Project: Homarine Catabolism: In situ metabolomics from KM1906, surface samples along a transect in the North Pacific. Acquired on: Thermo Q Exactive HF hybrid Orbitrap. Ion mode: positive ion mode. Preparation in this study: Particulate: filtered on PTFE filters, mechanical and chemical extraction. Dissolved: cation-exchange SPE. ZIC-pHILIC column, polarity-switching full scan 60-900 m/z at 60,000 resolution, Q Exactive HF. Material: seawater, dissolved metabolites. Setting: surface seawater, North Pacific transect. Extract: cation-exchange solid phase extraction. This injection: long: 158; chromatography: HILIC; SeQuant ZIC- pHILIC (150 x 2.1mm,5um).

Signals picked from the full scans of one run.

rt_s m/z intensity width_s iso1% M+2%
114 165.113 2.3e5 7 - -
114 344.229 2.1e5 7 15 10
114 182.139 1.7e5 6 - -
114 134.090 1.4e5 9 - -
115 125.037 1.1e5 6 - -
117 166.087 1.9e6 6 9 -
117 300.202 1.9e5 8 14 -
117 162.092 1.2e5 11 - -
117 345.169 1.0e5 9 - -
117 152.107 1.0e5 14 - -
119 143.107 1.3e5 8 - -
119 126.092 1.1e5 20 - -
120 248.186 2.3e5 10 16 -
120 130.065 1.3e5 9 - -
121 72.082 7.7e5 228 - -
121 167.107 3.0e5 9 10 -
121 289.249 1.9e5 8 18 -
121 185.118 1.8e5 10 - -
121 112.062 1.7e5 13 - -
121 151.092 1.3e5 8 - -
122 239.149 2.9e5 7 13 -
122 226.180 2.6e5 8 11 -
122 244.191 2.4e5 8 15 -
122 157.076 2.1e5 15 - -
122 148.076 1.3e5 10 - -
123 100.076 2.6e6 7 6 -
123 128.107 1.8e5 20 - -
123 256.176 1.4e5 7 - -
123 97.077 1.2e5 271 - -
124 190.050 7.0e5 7 11 -
124 138.092 4.2e5 15 10 -
124 172.133 1.7e5 30 11 -
124 211.087 1.3e5 14 - -
124 172.039 1.3e5 6 - -
124 81.045 9.6e4 242 - -
125 117.103 1.1e5 7 - -
125 140.107 1.1e5 37 - -
126 152.128 5.3e5 5 6 -
126 135.102 4.4e5 7 - -
126 117.091 1.6e5 5 - -
127 132.102 4.2e5 51 9 -
127 250.087 4.1e5 9 19 -
127 98.097 1.8e5 97 - -
127 244.986 1.1e5 9 - -
127 286.012 9.4e4 9 - -
127 114.092 1.6e7 5 7 -
127 195.123 1.1e6 5 8 -
127 103.087 2.7e5 4 - -
127 212.150 2.4e5 6 - -
127 211.144 1.8e5 6 - -
127 302.197 1.6e5 7 16 -
127 155.118 1.5e5 5 - -
127 268.062 1.3e5 9 - -
127 520.356 1.2e5 6 31 -
127 274.213 9.6e4 7 - -
128 124.076 5.2e5 7 8 -
128 536.210 3.0e5 4 - -
128 160.076 1.6e5 8 13 -
128 291.138 1.4e5 5 - -
128 264.066 1.0e5 12 - -
128 219.057 1.0e5 5 - -
129 134.060 9.8e4 7 - -
129 212.165 9.2e4 7 - -
129 513.135 9.2e4 7 - -
130 135.097 7.1e5 7 17 -
130 181.076 1.5e5 9 - -
130 113.079 1.2e5 6 - -
131 131.061 4.8e5 5 8 -
132 100.113 1.5e5 174 - -
133 146.060 1.9e6 6 9 -
133 202.180 3.3e5 7 16 -
134 227.176 1.5e6 5 11 -
134 224.071 1.4e6 5 16 -
134 239.082 7.4e5 6 19 -
134 172.076 4.6e5 5 14 -
134 225.969 3.8e5 5 - -
134 223.971 3.3e5 5 9 -
134 158.118 3.2e5 9 - -
134 98.061 2.8e5 5 - -
134 168.102 2.5e5 6 - -
134 154.050 2.0e5 6 - -
134 155.107 1.4e5 5 - -
134 169.102 1.4e5 5 - -
134 138.055 1.4e5 8 - -
134 188.128 1.3e5 7 - -
134 241.060 1.3e5 19 - -
134 187.144 1.2e5 5 - -
134 177.055 1.1e5 6 - -
134 99.045 1.0e5 5 - -
134 248.071 9.8e4 4 - -
134 421.093 9.7e4 5 - -
134 171.102 8.8e4 7 - -
135 174.055 1.5e7 5 11 -
135 151.097 1.8e6 4 5 2
135 200.071 1.6e6 4 13 -
135 214.050 1.6e6 4 14 -
135 88.040 1.2e6 5 - -
135 168.123 1.2e6 4 - -
135 239.139 1.2e6 5 14 -
135 110.061 1.1e6 6 7 -
